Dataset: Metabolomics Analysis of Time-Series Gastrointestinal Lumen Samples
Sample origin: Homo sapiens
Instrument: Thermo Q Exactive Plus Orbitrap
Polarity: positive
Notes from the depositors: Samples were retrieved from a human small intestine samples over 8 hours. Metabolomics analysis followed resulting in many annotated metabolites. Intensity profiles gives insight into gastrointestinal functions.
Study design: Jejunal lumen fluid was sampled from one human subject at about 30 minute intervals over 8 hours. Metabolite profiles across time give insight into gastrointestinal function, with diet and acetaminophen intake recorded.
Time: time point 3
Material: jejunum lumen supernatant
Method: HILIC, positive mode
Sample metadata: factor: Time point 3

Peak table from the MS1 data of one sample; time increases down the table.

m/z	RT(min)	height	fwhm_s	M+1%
288.1926	7.24	8.0e5	3	16
113.1076	7.25	2.5e6	6	-
542.2620	7.26	2.9e5	2	28
139.1233	7.26	2.5e6	3	-
186.1130	7.26	6.7e5	3	-
214.0334	7.27	5.3e5	20	-
206.1360	7.27	4.3e5	3	-
379.1985	7.28	6.1e5	3	30
85.0286	7.28	3.1e5	3	-
88.0759	7.28	2.5e6	14	-
126.1368	7.28	8.6e5	1	-
470.2986	7.29	6.0e5	2	23
401.1807	7.29	3.0e5	3	-
176.1398	7.29	2.5e5	4	-
403.2560	7.30	1.1e6	3	20
185.1963	7.30	9.9e5	3	-
72.0810	7.30	7.0e5	5	-
128.1404	7.30	6.0e5	3	-
425.2381	7.30	5.0e5	2	-
149.1251	7.30	3.8e5	3	-
64.1032	7.30	2.5e5	3	-
66.1157	7.30	2.4e5	1	-
541.2671	7.31	5.3e5	2	-
69.0701	7.31	4.1e5	3	-
314.2083	7.31	3.7e5	3	-
165.0991	7.31	2.5e5	2	-
141.1587	7.31	1.1e6	3	-
176.0663	7.31	5.6e5	5	-
95.1531	7.32	5.0e5	3	-
479.2988	7.33	3.7e5	7	26
443.2873	7.33	3.0e5	4	14
128.1464	7.34	1.2e6	2	-
456.2828	7.34	9.7e5	3	28
478.2648	7.34	6.4e5	2	26
115.1233	7.36	1.5e6	6	10
102.1280	7.37	1.4e6	3	-
144.1023	7.37	1.2e6	3	7
249.1276	7.37	4.0e5	3	-
87.0919	7.37	3.0e5	33	-
75.0999	7.38	2.2e6	3	-
